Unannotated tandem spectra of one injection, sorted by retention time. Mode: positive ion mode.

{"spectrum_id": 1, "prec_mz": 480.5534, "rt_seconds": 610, "peak_mz": [202.9940, 230.9312, 232.9225, 240.9330, 270.3178, 277.0587, 329.8691, 400.8816, 401.1366, 480.5505], "relInt": [11, 12, 13, 14, 15, 11, 11, 11, 12, 100]}

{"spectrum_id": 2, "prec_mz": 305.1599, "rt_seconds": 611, "peak_mz": [91.0513, 92.0586, 103.9556, 176.1461, 187.1423, 194.9654, 212.2354, 289.1769, 303.1673, 305.1608], "relInt": [19, 34, 34, 27, 31, 35, 62, 33, 41, 100]}

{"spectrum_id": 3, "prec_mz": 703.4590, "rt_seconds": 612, "peak_mz": [158.9633, 184.0741, 226.9522, 294.9466, 337.2765, 338.2793, 362.9301, 364.2610, 430.9151, 703.4590], "relInt": [29, 24, 82, 13, 20, 20, 29, 8, 8, 100]}

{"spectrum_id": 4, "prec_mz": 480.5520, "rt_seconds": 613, "peak_mz": [119.0095, 140.9586, 167.0509, 233.2354, 237.1145, 242.2848, 371.1655, 449.2593, 477.2795, 480.5543], "relInt": [8, 7, 9, 7, 6, 6, 8, 7, 7, 100]}

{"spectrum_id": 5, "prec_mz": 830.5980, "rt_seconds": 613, "peak_mz": [150.1291, 151.1284, 158.9622, 184.0731, 200.9491, 216.9207, 532.4634, 558.9193, 661.2431, 816.6577], "relInt": [100, 32, 36, 55, 32, 30, 46, 36, 35, 33]}

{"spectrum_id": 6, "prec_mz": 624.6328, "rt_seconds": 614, "peak_mz": [158.9661, 216.9250, 226.9536, 265.9669, 308.8990, 311.2954, 312.2979, 340.3590, 341.3590, 624.6350], "relInt": [52, 33, 19, 25, 22, 39, 27, 59, 29, 100]}

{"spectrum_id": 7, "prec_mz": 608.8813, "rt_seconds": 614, "peak_mz": [135.0046, 146.9881, 158.9648, 200.9534, 212.0996, 223.0589, 226.9575, 265.9641, 336.9362, 580.7675], "relInt": [12, 12, 11, 100, 12, 12, 15, 16, 22, 12]}

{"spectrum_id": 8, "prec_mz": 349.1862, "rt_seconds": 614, "peak_mz": [49.9629, 184.0757, 305.2813, 320.1461, 330.2849, 347.1878, 347.2805, 349.1866], "relInt": [4, 87, 26, 26, 36, 27, 25, 100]}

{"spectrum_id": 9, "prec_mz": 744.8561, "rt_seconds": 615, "peak_mz": [164.0072, 184.0731, 185.0761, 200.9570, 216.9266, 226.9532, 325.0576, 336.9312, 667.2471, 705.4863], "relInt": [16, 100, 12, 33, 11, 17, 11, 18, 18, 16]}

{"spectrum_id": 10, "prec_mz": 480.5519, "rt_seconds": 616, "peak_mz": [107.9729, 119.0833, 142.9624, 238.1269, 242.2848, 243.2958, 277.1448, 304.8954, 454.7854, 480.5540], "relInt": [4, 4, 4, 4, 4, 4, 4, 5, 4, 100]}

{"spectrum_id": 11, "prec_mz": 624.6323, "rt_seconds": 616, "peak_mz": [123.0401, 200.9523, 226.9521, 260.1261, 311.3015, 312.2951, 340.3587, 341.3603, 556.2969, 624.6331], "relInt": [12, 16, 25, 12, 25, 16, 23, 11, 12, 100]}

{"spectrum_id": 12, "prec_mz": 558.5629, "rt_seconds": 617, "peak_mz": [129.9902, 135.0046, 179.0743, 197.9781, 218.9185, 240.9291, 310.9019, 312.8763, 490.7782, 558.5598], "relInt": [26, 25, 30, 27, 27, 41, 26, 26, 24, 100]}

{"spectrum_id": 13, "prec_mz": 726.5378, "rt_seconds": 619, "peak_mz": [119.0861, 120.0909, 129.0554, 267.2704, 413.3295, 548.4031, 585.5311, 680.4958, 681.4744, 682.4813], "relInt": [100, 10, 18, 7, 15, 7, 6, 6, 9, 7]}

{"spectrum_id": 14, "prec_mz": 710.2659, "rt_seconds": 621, "peak_mz": [216.9354, 226.9497, 342.0818, 458.8462, 667.2414, 667.4757, 668.2380, 669.1169, 669.2412, 670.2380], "relInt": [11, 26, 10, 15, 100, 12, 26, 11, 98, 17]}

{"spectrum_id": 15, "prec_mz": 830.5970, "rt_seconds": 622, "peak_mz": [150.1266, 151.1338, 153.1437, 184.0750, 226.9567, 361.2862, 421.0080, 449.3901, 676.7578, 788.1570], "relInt": [100, 37, 15, 46, 46, 17, 16, 16, 15, 21]}

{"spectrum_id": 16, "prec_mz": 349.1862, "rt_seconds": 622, "peak_mz": [96.0870, 164.9380, 192.0777, 260.9967, 262.2554, 263.0973, 281.2138, 338.1436, 349.1882], "relInt": [42, 13, 11, 16, 27, 9, 32, 21, 100]}

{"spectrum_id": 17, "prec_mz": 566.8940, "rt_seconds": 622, "peak_mz": [158.9653, 226.9536, 227.9548, 228.9577, 284.3017, 294.9431, 330.9073, 364.2884, 371.1579, 546.3529], "relInt": [54, 100, 8, 7, 10, 11, 6, 8, 6, 6]}

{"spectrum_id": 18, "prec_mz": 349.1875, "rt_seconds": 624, "peak_mz": [118.0020, 121.0591, 184.0722, 241.2698, 277.1382, 290.2101, 336.1593, 347.1989, 347.2404, 349.1836], "relInt": [16, 23, 24, 6, 24, 3, 21, 19, 24, 100]}

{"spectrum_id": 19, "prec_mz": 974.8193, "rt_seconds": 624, "peak_mz": [135.0069, 158.9653, 226.9514, 352.9819, 430.9229, 431.9284, 498.9012, 566.8887, 634.8785, 641.8683], "relInt": [19, 20, 100, 22, 39, 22, 31, 55, 37, 20]}

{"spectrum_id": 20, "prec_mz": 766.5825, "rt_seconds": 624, "peak_mz": [158.9637, 184.0778, 218.9067, 226.9518, 430.9193, 566.8755, 644.8618, 731.5012, 764.5620, 766.5764], "relInt": [44, 51, 31, 75, 66, 39, 34, 33, 31, 100]}

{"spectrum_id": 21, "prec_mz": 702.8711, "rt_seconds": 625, "peak_mz": [184.0730, 226.9527, 294.9377, 337.2737, 362.9298, 430.9182, 431.9178, 432.9182, 461.2840, 498.9049], "relInt": [34, 81, 11, 33, 56, 100, 39, 11, 11, 23]}

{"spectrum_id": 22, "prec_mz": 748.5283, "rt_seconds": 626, "peak_mz": [135.0023, 164.0097, 184.0750, 270.9846, 585.5226, 605.5571, 606.5593, 705.4902, 710.3847, 748.5266], "relInt": [28, 43, 100, 45, 28, 71, 39, 56, 35, 56]}

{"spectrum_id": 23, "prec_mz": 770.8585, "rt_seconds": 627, "peak_mz": [158.9661, 164.0130, 183.0906, 184.0762, 226.9537, 294.9397, 362.9288, 430.9132, 725.5225, 768.5717], "relInt": [19, 20, 18, 100, 97, 39, 76, 34, 20, 27]}

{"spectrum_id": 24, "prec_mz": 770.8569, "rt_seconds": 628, "peak_mz": [158.9685, 164.0114, 184.0767, 226.9524, 294.9381, 362.9289, 430.9200, 731.5012, 766.5797, 768.5424], "relInt": [17, 15, 73, 100, 31, 51, 23, 14, 15, 22]}

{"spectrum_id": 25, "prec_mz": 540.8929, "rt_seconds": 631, "peak_mz": [130.9973, 133.0003, 135.0038, 193.0969, 200.9519, 226.9593, 300.3324, 343.0322, 537.6123, 538.6396], "relInt": [14, 12, 29, 12, 100, 10, 13, 14, 13, 10]}

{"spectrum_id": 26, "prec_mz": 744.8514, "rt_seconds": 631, "peak_mz": [184.0739, 200.9557, 226.9544, 270.9804, 404.9193, 469.9266, 474.9396, 590.3414, 605.5588, 608.8850], "relInt": [100, 27, 55, 21, 42, 28, 40, 22, 51, 42]}

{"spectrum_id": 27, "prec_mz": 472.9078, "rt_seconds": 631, "peak_mz": [129.9879, 135.0103, 158.9661, 172.1228, 197.9725, 200.9502, 202.9969, 216.9266, 363.1953, 471.3365], "relInt": [25, 35, 46, 31, 28, 100, 25, 27, 24, 25]}

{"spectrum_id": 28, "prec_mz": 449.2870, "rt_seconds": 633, "peak_mz": [107.9667, 121.0635, 158.9656, 175.9507, 208.9492, 222.9029, 226.9509, 243.9498, 447.2435, 447.2769], "relInt": [54, 40, 100, 48, 37, 34, 39, 38, 35, 44]}

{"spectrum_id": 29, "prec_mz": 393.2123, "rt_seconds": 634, "peak_mz": [90.9905, 120.9868, 127.0346, 129.9834, 262.1652, 293.1366, 319.1783, 391.1508, 391.2216, 393.2115], "relInt": [21, 23, 30, 18, 25, 21, 18, 23, 19, 100]}

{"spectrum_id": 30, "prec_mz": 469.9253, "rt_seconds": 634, "peak_mz": [129.9861, 158.9633, 172.1071, 184.1108, 200.9530, 207.1092, 226.9473, 237.1023, 245.0155, 467.5492], "relInt": [100, 43, 52, 55, 99, 47, 49, 47, 52, 45]}

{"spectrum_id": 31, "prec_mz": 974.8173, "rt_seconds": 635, "peak_mz": [226.9532, 430.9167, 461.2722, 498.9019, 543.9644, 566.8905, 634.8730, 702.8564, 716.7736, 872.4866], "relInt": [100, 65, 31, 42, 86, 53, 34, 53, 28, 27]}

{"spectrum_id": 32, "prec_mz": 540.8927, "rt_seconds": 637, "peak_mz": [123.0467, 129.9902, 158.9666, 200.9549, 226.9480, 265.9628, 270.9789, 277.1448, 336.9316, 353.1764], "relInt": [31, 26, 27, 100, 31, 37, 41, 28, 80, 27]}

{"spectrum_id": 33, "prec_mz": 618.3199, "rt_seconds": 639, "peak_mz": [315.0593, 317.0566, 333.0701, 521.2296, 521.2924, 522.2311, 523.2276, 524.2297, 577.2892, 616.5300], "relInt": [22, 18, 56, 100, 9, 42, 31, 9, 8, 9]}

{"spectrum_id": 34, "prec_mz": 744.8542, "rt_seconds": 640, "peak_mz": [130.9928, 158.9645, 184.0735, 200.9496, 226.9530, 265.9656, 336.9265, 404.9147, 472.9162, 605.5562], "relInt": [23, 45, 100, 48, 39, 48, 67, 27, 24, 23]}

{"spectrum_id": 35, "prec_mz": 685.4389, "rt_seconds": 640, "peak_mz": [150.1269, 158.9651, 196.0395, 226.9586, 256.9677, 275.9103, 298.9165, 367.9098, 683.4738, 685.4324], "relInt": [54, 57, 51, 68, 52, 65, 54, 58, 53, 100]}

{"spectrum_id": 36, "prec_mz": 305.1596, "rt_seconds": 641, "peak_mz": [91.0512, 128.9552, 136.1146, 162.9961, 212.2399, 275.1538, 277.1713, 293.1195, 305.1577], "relInt": [30, 8, 29, 24, 32, 15, 17, 24, 100]}

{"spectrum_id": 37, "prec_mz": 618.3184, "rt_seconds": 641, "peak_mz": [287.1937, 311.9239, 315.0592, 333.0725, 335.0683, 354.9290, 521.2252, 522.2327, 523.2247, 524.2257], "relInt": [15, 17, 25, 24, 27, 16, 100, 31, 24, 17]}

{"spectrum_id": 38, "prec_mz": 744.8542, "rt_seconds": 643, "peak_mz": [184.0739, 226.9559, 265.9673, 270.9782, 336.9290, 404.9258, 472.9117, 498.9118, 540.8884, 605.5536], "relInt": [100, 45, 64, 62, 83, 44, 87, 46, 90, 64]}

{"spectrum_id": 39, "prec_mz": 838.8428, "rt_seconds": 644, "peak_mz": [135.0023, 158.9645, 216.9354, 226.9525, 362.9339, 363.9308, 430.9196, 431.9214, 498.9092, 836.6264], "relInt": [19, 26, 19, 100, 88, 27, 88, 45, 47, 20]}

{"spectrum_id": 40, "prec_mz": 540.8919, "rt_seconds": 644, "peak_mz": [129.9924, 135.0033, 200.9562, 226.9523, 267.1089, 268.1377, 282.3174, 353.3859, 390.8438, 538.5934], "relInt": [16, 19, 100, 19, 20, 18, 17, 15, 16, 21]}

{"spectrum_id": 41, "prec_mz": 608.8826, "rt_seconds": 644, "peak_mz": [135.0041, 159.9664, 197.9753, 200.9541, 226.9559, 255.2362, 272.9267, 280.1713, 336.9265, 502.8857], "relInt": [11, 11, 18, 100, 26, 14, 16, 12, 15, 12]}

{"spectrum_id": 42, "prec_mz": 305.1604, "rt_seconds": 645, "peak_mz": [91.0551, 123.1086, 193.0803, 212.2418, 213.2373, 230.0731, 262.1426, 274.1643, 290.1864, 305.1593], "relInt": [31, 23, 19, 44, 22, 23, 23, 26, 19, 100]}

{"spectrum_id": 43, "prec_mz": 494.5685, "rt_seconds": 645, "peak_mz": [198.2218, 222.9059, 226.9563, 240.9206, 242.2879, 256.2726, 307.1480, 352.1075, 358.1495, 494.5700], "relInt": [12, 13, 23, 13, 10, 10, 11, 11, 10, 100]}

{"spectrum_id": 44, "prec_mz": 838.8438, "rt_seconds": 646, "peak_mz": [226.9538, 294.9412, 362.2742, 362.9299, 430.9192, 498.9025, 566.8946, 567.9021, 599.8034, 766.5890], "relInt": [100, 22, 11, 59, 63, 28, 14, 10, 10, 12]}

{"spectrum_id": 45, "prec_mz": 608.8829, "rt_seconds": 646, "peak_mz": [135.0016, 158.9636, 197.9751, 200.0445, 200.9547, 226.9522, 282.3358, 283.2654, 284.2737, 517.9054], "relInt": [25, 27, 29, 18, 100, 35, 17, 27, 18, 18]}

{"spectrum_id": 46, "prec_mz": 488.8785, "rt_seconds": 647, "peak_mz": [135.0000, 149.0243, 158.9651, 213.0310, 216.9235, 216.9823, 226.9564, 240.9700, 355.1127, 487.3745], "relInt": [41, 31, 100, 44, 31, 34, 31, 28, 29, 35]}

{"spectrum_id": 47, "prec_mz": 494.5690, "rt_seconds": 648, "peak_mz": [156.9301, 158.9650, 179.0677, 207.1063, 226.9575, 242.2817, 256.2663, 381.2986, 492.5534, 494.5697], "relInt": [8, 6, 7, 6, 11, 6, 6, 7, 6, 100]}

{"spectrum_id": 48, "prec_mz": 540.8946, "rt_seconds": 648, "peak_mz": [129.9856, 135.0015, 158.9636, 197.9744, 200.9548, 226.9594, 287.0352, 336.9297, 493.5589, 538.5934], "relInt": [29, 22, 30, 19, 100, 19, 18, 23, 22, 19]}

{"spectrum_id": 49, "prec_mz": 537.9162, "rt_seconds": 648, "peak_mz": [129.9880, 158.9637, 196.9853, 200.9541, 226.9534, 232.9438, 265.9635, 268.3072, 492.5508, 493.5572], "relInt": [95, 100, 32, 87, 51, 27, 36, 33, 35, 32]}

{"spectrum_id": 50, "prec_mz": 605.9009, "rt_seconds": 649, "peak_mz": [129.9887, 135.0093, 158.9649, 197.9753, 200.9538, 226.9520, 265.9644, 305.1735, 466.8457, 603.4130], "relInt": [20, 26, 33, 21, 100, 51, 32, 24, 19, 28]}

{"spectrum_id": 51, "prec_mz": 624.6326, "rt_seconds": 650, "peak_mz": [150.1318, 158.9664, 216.9213, 226.9502, 283.2646, 312.3001, 340.3611, 341.3622, 590.8153, 624.6368], "relInt": [33, 88, 50, 83, 36, 34, 64, 47, 37, 100]}

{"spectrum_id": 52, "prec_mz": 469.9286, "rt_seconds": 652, "peak_mz": [129.9877, 158.9665, 191.0694, 199.0016, 200.9519, 265.9616, 295.1436, 309.1358, 467.3059, 467.5607], "relInt": [50, 52, 59, 51, 100, 44, 55, 58, 50, 47]}

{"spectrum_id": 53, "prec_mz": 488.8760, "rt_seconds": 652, "peak_mz": [150.1293, 158.9672, 162.9402, 214.0547, 216.9285, 226.9490, 241.9287, 251.0900, 330.9037, 487.2618], "relInt": [36, 44, 38, 43, 77, 100, 39, 38, 39, 44]}

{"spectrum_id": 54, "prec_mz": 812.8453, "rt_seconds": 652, "peak_mz": [150.1271, 151.1267, 184.0742, 226.9530, 265.9637, 362.9276, 469.9237, 472.9119, 608.8838, 810.6113], "relInt": [100, 33, 26, 30, 28, 25, 25, 45, 29, 55]}

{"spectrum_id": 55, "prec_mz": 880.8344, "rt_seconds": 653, "peak_mz": [158.9643, 226.9485, 265.9660, 362.9301, 401.9379, 404.9166, 469.9270, 472.9044, 474.9497, 540.8875], "relInt": [75, 90, 81, 100, 69, 85, 83, 69, 76, 76]}

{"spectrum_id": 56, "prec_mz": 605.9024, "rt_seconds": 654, "peak_mz": [129.9893, 135.0046, 163.1054, 197.9746, 200.9533, 226.9542, 265.1176, 265.9665, 318.8726, 336.9366], "relInt": [45, 39, 23, 44, 100, 31, 24, 39, 27, 39]}

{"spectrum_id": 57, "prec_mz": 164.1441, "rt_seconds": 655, "peak_mz": [106.0720, 120.0790, 124.0732, 134.0965, 135.1031, 146.0974, 148.1120, 149.1225, 150.1253, 164.1408], "relInt": [17, 30, 11, 91, 100, 19, 18, 31, 20, 50]}

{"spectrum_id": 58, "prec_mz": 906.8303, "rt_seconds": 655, "peak_mz": [226.9526, 294.9405, 362.9299, 430.9176, 431.9196, 443.9306, 498.9052, 566.8957, 639.7977, 692.2585], "relInt": [42, 42, 100, 78, 33, 23, 82, 35, 23, 30]}

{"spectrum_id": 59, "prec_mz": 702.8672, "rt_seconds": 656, "peak_mz": [158.9643, 184.0748, 226.9528, 227.9554, 294.9375, 298.9234, 337.2752, 338.2900, 362.9331, 430.9213], "relInt": [9, 13, 100, 7, 8, 6, 9, 6, 26, 9]}

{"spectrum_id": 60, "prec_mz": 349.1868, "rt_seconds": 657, "peak_mz": [129.9879, 174.1313, 301.8761, 309.1253, 315.1660, 323.1658, 349.1886], "relInt": [24, 25, 15, 30, 16, 18, 100]}

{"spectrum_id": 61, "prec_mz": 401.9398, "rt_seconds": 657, "peak_mz": [129.0027, 129.9873, 132.9957, 137.1102, 151.1357, 158.9608, 197.9748, 200.9519, 283.2628, 307.1515], "relInt": [42, 80, 46, 39, 40, 36, 100, 65, 66, 39]}

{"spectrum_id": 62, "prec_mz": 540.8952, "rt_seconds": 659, "peak_mz": [135.0048, 135.1149, 185.1140, 200.9538, 226.9565, 252.2692, 253.2711, 264.2701, 265.2729, 282.2816], "relInt": [25, 14, 16, 64, 19, 39, 15, 100, 83, 50]}

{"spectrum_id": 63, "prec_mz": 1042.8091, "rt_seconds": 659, "peak_mz": [217.9332, 226.9521, 227.0222, 393.3187, 430.9146, 478.9331, 498.9084, 566.8879, 570.8676, 635.8935], "relInt": [55, 89, 61, 59, 100, 62, 52, 89, 54, 57]}

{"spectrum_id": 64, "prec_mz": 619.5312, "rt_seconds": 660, "peak_mz": [145.9547, 243.9388, 256.2726, 285.0661, 289.1566, 336.9271, 360.2353, 478.0146, 579.4589, 619.5307], "relInt": [31, 27, 28, 33, 31, 30, 35, 29, 27, 100]}

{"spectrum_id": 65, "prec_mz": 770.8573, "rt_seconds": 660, "peak_mz": [158.9673, 164.0096, 184.0746, 226.9529, 227.9521, 294.9371, 362.9296, 430.9150, 431.9258, 768.5604], "relInt": [11, 14, 31, 100, 13, 18, 40, 28, 10, 15]}

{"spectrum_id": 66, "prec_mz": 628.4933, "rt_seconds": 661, "peak_mz": [158.9669, 200.9518, 226.9553, 357.1521, 402.9883, 415.0468, 560.5092, 561.0528, 561.5109, 562.5201], "relInt": [13, 16, 33, 14, 14, 13, 100, 14, 43, 22]}

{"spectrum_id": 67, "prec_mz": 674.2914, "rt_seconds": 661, "peak_mz": [129.9879, 158.9677, 184.0730, 200.9534, 226.9543, 251.1310, 265.9641, 336.9258, 535.3973, 670.6932], "relInt": [26, 36, 25, 68, 100, 25, 36, 73, 24, 22]}

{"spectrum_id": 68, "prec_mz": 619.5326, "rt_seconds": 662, "peak_mz": [135.0046, 150.1318, 213.9587, 226.9471, 255.1333, 270.9739, 329.2621, 348.8623, 367.8907, 619.5309], "relInt": [11, 8, 9, 11, 8, 14, 8, 8, 8, 100]}

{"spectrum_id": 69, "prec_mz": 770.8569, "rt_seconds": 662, "peak_mz": [150.1305, 158.9621, 184.0739, 226.9515, 294.9405, 362.9290, 363.9239, 365.8551, 430.9185, 726.5275], "relInt": [15, 19, 49, 100, 27, 81, 12, 13, 41, 13]}

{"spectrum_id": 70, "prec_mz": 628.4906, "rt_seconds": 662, "peak_mz": [90.9753, 158.9586, 200.9513, 216.9207, 226.9530, 354.0858, 434.8945, 560.5037, 561.5049, 562.5141], "relInt": [16, 15, 33, 27, 38, 14, 15, 100, 37, 17]}

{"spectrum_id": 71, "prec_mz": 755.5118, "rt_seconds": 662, "peak_mz": [221.1237, 226.9496, 226.9773, 281.9297, 460.8407, 619.5314, 620.5317, 621.5415, 709.5219, 752.4860], "relInt": [25, 66, 25, 27, 25, 100, 89, 47, 28, 26]}

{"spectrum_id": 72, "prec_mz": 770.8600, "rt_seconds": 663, "peak_mz": [158.9260, 158.9625, 183.0904, 184.0747, 226.9530, 294.9424, 362.9260, 430.9156, 708.5211, 768.5525], "relInt": [10, 13, 16, 15, 100, 22, 48, 21, 11, 10]}

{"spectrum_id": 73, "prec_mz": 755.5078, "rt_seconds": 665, "peak_mz": [158.9647, 226.9510, 340.2916, 363.2901, 553.4982, 613.5533, 619.5346, 620.5333, 621.5458, 697.5205], "relInt": [19, 20, 9, 10, 10, 11, 100, 57, 24, 10]}

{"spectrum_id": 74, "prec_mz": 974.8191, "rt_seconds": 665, "peak_mz": [226.9535, 227.9618, 362.9260, 379.9183, 430.9151, 566.8947, 619.5348, 634.8788, 702.8714, 770.8618], "relInt": [76, 76, 62, 64, 53, 100, 51, 66, 87, 86]}

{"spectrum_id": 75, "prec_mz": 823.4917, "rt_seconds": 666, "peak_mz": [59.9900, 158.9657, 177.0665, 184.0762, 226.9531, 228.9605, 243.9405, 435.8994, 621.5604, 677.8869], "relInt": [16, 87, 16, 19, 100, 17, 18, 20, 18, 16]}

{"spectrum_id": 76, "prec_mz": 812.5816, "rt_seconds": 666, "peak_mz": [150.1289, 151.1319, 184.0682, 200.9576, 207.9964, 270.9847, 336.9298, 404.9230, 469.9183, 752.5488], "relInt": [100, 22, 23, 16, 24, 22, 16, 14, 14, 16]}

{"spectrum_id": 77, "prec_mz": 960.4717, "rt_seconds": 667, "peak_mz": [90.9734, 197.0384, 226.9543, 227.9542, 362.9273, 556.8541, 579.2001, 619.5391, 620.5390, 753.3269], "relInt": [8, 8, 100, 7, 21, 8, 8, 18, 11, 8]}

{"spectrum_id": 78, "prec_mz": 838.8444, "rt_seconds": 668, "peak_mz": [117.0915, 226.9512, 260.1101, 294.9427, 362.9306, 430.9176, 438.8462, 498.9054, 566.8956, 584.9524], "relInt": [16, 100, 13, 19, 86, 87, 13, 37, 15, 15]}

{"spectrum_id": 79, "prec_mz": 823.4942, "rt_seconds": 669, "peak_mz": [158.9663, 184.0799, 226.9529, 369.9205, 494.5674, 540.8807, 619.5319, 622.8958, 762.5922, 792.6148], "relInt": [36, 18, 100, 12, 11, 12, 38, 11, 12, 10]}

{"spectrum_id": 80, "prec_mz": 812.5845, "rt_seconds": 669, "peak_mz": [128.9575, 150.1273, 151.1319, 184.0744, 200.9522, 226.9542, 265.9611, 404.9110, 406.9555, 810.6302], "relInt": [21, 100, 35, 45, 35, 34, 33, 25, 24, 28]}

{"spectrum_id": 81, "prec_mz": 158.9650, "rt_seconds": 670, "peak_mz": [118.0691, 131.0702, 145.0775, 146.0883], "relInt": [29, 72, 100, 63]}

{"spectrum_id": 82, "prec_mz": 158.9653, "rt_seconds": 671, "peak_mz": [106.0643, 115.0503, 128.0483, 131.0634, 132.0792, 145.0761, 146.0837], "relInt": [41, 44, 35, 39, 27, 48, 100]}

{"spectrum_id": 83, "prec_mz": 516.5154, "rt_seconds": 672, "peak_mz": [90.9772, 107.9646, 135.0041, 139.1475, 158.9633, 174.9348, 226.9550, 230.9252, 263.2619, 298.9344], "relInt": [91, 78, 48, 46, 46, 72, 100, 80, 42, 49]}

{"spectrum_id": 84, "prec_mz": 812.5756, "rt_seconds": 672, "peak_mz": [150.1294, 151.1309, 184.0748, 200.9519, 226.9546, 265.9642, 336.9299, 472.9007, 540.8973, 619.5293], "relInt": [100, 18, 16, 10, 16, 10, 9, 8, 12, 9]}

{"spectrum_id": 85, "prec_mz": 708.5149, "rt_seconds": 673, "peak_mz": [226.9509, 495.2726, 551.3347, 552.3353, 607.3951, 608.3908, 609.4081, 663.4575, 664.4612, 665.4633], "relInt": [11, 12, 62, 17, 67, 53, 17, 100, 34, 17]}

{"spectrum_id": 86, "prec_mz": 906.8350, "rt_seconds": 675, "peak_mz": [226.9521, 240.1969, 241.2023, 242.9247, 294.9428, 362.9365, 430.9147, 498.9070, 566.8944, 771.5051], "relInt": [89, 57, 44, 44, 45, 76, 100, 84, 57, 39]}

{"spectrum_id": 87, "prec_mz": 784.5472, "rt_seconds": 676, "peak_mz": [122.0967, 123.0935, 124.0891, 175.1359, 184.0745, 226.9504, 294.9350, 534.8433, 607.3997, 663.4608], "relInt": [100, 22, 29, 9, 30, 18, 12, 10, 20, 22]}

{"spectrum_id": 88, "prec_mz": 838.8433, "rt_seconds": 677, "peak_mz": [173.0800, 175.1238, 178.1528, 226.9524, 294.9389, 362.9274, 363.9264, 430.9169, 498.9034, 770.5167], "relInt": [16, 14, 9, 49, 13, 46, 14, 100, 14, 10]}

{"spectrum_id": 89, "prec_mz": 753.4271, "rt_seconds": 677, "peak_mz": [226.9546, 239.9609, 362.1719, 595.8279, 619.5394, 685.4404, 686.4322, 687.4580, 712.4073, 751.8746], "relInt": [19, 9, 9, 9, 10, 100, 30, 10, 11, 10]}

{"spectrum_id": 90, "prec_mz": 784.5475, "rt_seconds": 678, "peak_mz": [107.0731, 122.0966, 123.0953, 124.0897, 184.0728, 226.9521, 378.9086, 534.8525, 607.3940, 663.4568], "relInt": [14, 100, 20, 16, 25, 22, 14, 11, 11, 14]}

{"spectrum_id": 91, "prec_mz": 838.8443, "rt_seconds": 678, "peak_mz": [173.0764, 219.0186, 226.9548, 294.9401, 362.9286, 363.9320, 430.9167, 431.9193, 498.9008, 566.8890], "relInt": [14, 10, 50, 21, 94, 10, 100, 12, 23, 11]}

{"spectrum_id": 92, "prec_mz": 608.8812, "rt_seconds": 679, "peak_mz": [129.9879, 135.0093, 200.9551, 201.9609, 226.9543, 265.9669, 267.9748, 270.9762, 336.9303, 351.0664], "relInt": [28, 16, 100, 17, 45, 22, 16, 53, 26, 16]}

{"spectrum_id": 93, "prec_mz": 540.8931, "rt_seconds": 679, "peak_mz": [132.9865, 135.0036, 158.9666, 197.9753, 200.9535, 227.2532, 265.9613, 270.9788, 282.3194, 336.9221], "relInt": [13, 27, 18, 14, 100, 14, 25, 15, 17, 11]}

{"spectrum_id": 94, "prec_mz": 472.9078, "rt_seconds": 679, "peak_mz": [129.9874, 135.0023, 150.1293, 159.9714, 200.9539, 226.9443, 229.0810, 255.1619, 270.9903, 421.8741], "relInt": [100, 90, 29, 29, 76, 23, 24, 24, 26, 26]}

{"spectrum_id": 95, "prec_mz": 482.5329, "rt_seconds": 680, "peak_mz": [158.9586, 205.0522, 230.9312, 254.2883, 258.2830, 280.9948, 282.3197, 301.1469, 464.5176, 482.5314], "relInt": [8, 8, 9, 19, 14, 9, 11, 9, 14, 100]}

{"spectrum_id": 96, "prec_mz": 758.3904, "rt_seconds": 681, "peak_mz": [94.0669, 184.0771, 185.0815, 226.9530, 238.1116, 285.1501, 352.8983, 755.4478, 756.6079, 758.3874], "relInt": [20, 38, 18, 44, 18, 18, 35, 18, 21, 100]}

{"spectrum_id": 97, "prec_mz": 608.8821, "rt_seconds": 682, "peak_mz": [158.9657, 197.9801, 200.9540, 226.9523, 265.9665, 270.9845, 284.2971, 304.9858, 336.9325, 373.1889], "relInt": [28, 55, 100, 68, 49, 40, 24, 24, 29, 23]}

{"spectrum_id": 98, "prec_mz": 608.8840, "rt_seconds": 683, "peak_mz": [134.0213, 158.9618, 181.0800, 200.9544, 226.9529, 227.9528, 265.9636, 281.2984, 336.9275, 607.3466], "relInt": [24, 47, 23, 100, 55, 24, 36, 23, 57, 22]}

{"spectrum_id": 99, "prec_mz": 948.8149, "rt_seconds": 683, "peak_mz": [158.9646, 226.9530, 265.9652, 442.1544, 469.9267, 472.9011, 542.9369, 608.8896, 678.4622, 811.5925], "relInt": [38, 100, 25, 25, 40, 55, 31, 47, 29, 28]}

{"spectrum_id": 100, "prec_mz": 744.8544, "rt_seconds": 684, "peak_mz": [226.9547, 294.9463, 336.9298, 362.9325, 404.9161, 469.9391, 472.9055, 540.8953, 605.5499, 608.8801], "relInt": [62, 38, 53, 47, 57, 46, 39, 44, 100, 45]}

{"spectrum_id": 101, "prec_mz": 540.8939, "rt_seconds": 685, "peak_mz": [135.0033, 150.1391, 158.9625, 200.9557, 222.9861, 226.9568, 242.9482, 257.2804, 266.2813, 522.5350], "relInt": [37, 23, 28, 100, 17, 23, 17, 20, 17, 21]}

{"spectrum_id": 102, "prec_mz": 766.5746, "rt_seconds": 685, "peak_mz": [158.9669, 184.0769, 226.9540, 362.9262, 422.8864, 430.9144, 465.2260, 707.5020, 708.5035, 766.5752], "relInt": [29, 20, 100, 40, 20, 36, 18, 48, 26, 30]}

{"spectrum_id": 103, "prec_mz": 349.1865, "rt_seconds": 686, "peak_mz": [158.9636, 221.1355, 289.1634, 306.2174, 349.1837], "relInt": [16, 23, 20, 16, 100]}

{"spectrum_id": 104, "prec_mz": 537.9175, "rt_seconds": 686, "peak_mz": [129.9864, 158.9658, 197.9758, 198.9651, 200.9553, 226.9527, 284.2916, 330.9073, 478.8286, 482.5331], "relInt": [100, 42, 35, 34, 85, 59, 40, 38, 27, 26]}

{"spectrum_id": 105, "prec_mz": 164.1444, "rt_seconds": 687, "peak_mz": [117.0699, 120.0800, 121.0919, 130.0650, 134.0971, 135.1048, 136.1183, 148.1126, 149.1214, 164.1449], "relInt": [21, 37, 14, 13, 100, 81, 21, 13, 25, 57]}

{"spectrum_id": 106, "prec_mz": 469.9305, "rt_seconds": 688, "peak_mz": [117.0570, 129.9856, 130.0038, 158.9627, 158.9887, 197.9772, 198.9623, 200.9552, 265.9544, 468.2357], "relInt": [31, 94, 34, 50, 28, 100, 34, 74, 30, 31]}

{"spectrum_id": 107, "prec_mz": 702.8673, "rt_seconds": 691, "peak_mz": [158.9658, 226.9531, 227.9590, 294.9396, 362.9281, 430.9219, 613.0308], "relInt": [13, 100, 9, 17, 24, 10, 4]}

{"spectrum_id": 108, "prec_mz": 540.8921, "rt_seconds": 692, "peak_mz": [135.0022, 158.9682, 189.0830, 197.9753, 200.9541, 201.9576, 265.9688, 270.9812, 298.9165, 308.9189], "relInt": [45, 32, 24, 25, 100, 23, 32, 23, 26, 25]}

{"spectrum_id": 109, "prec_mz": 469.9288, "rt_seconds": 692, "peak_mz": [116.0558, 123.0423, 129.9862, 152.1061, 200.9520, 230.9252, 240.9330, 265.9660, 431.2085, 458.8306], "relInt": [50, 56, 100, 53, 70, 51, 55, 53, 49, 57]}

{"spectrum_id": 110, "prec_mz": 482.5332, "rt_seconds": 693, "peak_mz": [226.2534, 226.9683, 254.2850, 255.2829, 258.2821, 282.3213, 296.3269, 464.5178, 465.5246, 482.5334], "relInt": [7, 6, 15, 9, 7, 9, 8, 18, 12, 100]}

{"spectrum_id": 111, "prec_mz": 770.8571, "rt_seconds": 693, "peak_mz": [158.9638, 164.0068, 184.0720, 226.9535, 294.9384, 362.9303, 430.9175, 544.8839, 560.8453, 726.5038], "relInt": [11, 12, 24, 100, 32, 82, 34, 10, 9, 9]}

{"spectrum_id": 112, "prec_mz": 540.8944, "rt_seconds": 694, "peak_mz": [132.9590, 135.0023, 140.1423, 197.9682, 200.9529, 226.9496, 237.1237, 246.1070, 450.5215, 507.3031], "relInt": [15, 47, 14, 21, 100, 28, 12, 12, 17, 16]}

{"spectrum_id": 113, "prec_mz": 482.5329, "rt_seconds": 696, "peak_mz": [226.2531, 227.2592, 254.2861, 258.2781, 282.3157, 286.3096, 296.3298, 464.5207, 465.5229, 482.5334], "relInt": [7, 4, 21, 8, 11, 4, 5, 11, 11, 100]}

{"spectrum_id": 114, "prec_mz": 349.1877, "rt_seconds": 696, "peak_mz": [158.9636, 161.1087, 240.0534, 243.0537, 347.2064, 349.1843], "relInt": [30, 25, 26, 24, 30, 100]}

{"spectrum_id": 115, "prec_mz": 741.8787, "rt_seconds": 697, "peak_mz": [184.0718, 200.9523, 226.9520, 243.9388, 265.9618, 333.9539, 336.9269, 362.9271, 401.9411, 404.9198], "relInt": [96, 76, 97, 29, 100, 39, 61, 28, 38, 49]}

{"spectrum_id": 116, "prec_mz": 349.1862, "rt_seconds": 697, "peak_mz": [129.9879, 132.0884, 213.0107, 230.0610, 261.1575, 276.1484, 291.2281, 333.1412, 347.1656, 349.1862], "relInt": [17, 22, 26, 17, 19, 18, 20, 18, 32, 100]}

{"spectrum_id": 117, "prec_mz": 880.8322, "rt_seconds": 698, "peak_mz": [217.1048, 226.9514, 336.9247, 362.9354, 401.9438, 404.9198, 469.9413, 472.8963, 474.9369, 811.6058], "relInt": [46, 100, 41, 30, 23, 28, 28, 74, 24, 24]}

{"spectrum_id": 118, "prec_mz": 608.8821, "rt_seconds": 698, "peak_mz": [135.0025, 158.9685, 200.9546, 226.9530, 265.9658, 270.9825, 336.9263, 359.9332, 378.9085, 465.2173], "relInt": [18, 17, 100, 45, 16, 16, 23, 12, 17, 12]}

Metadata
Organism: Homo sapiens
Mass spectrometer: maXis
Run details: method: maXis qTOF, positive mode; clinical group: cystic fibrosis; extract: ethyl acetate then methanol; material: sputum
Title: 4y longitudinal
Repository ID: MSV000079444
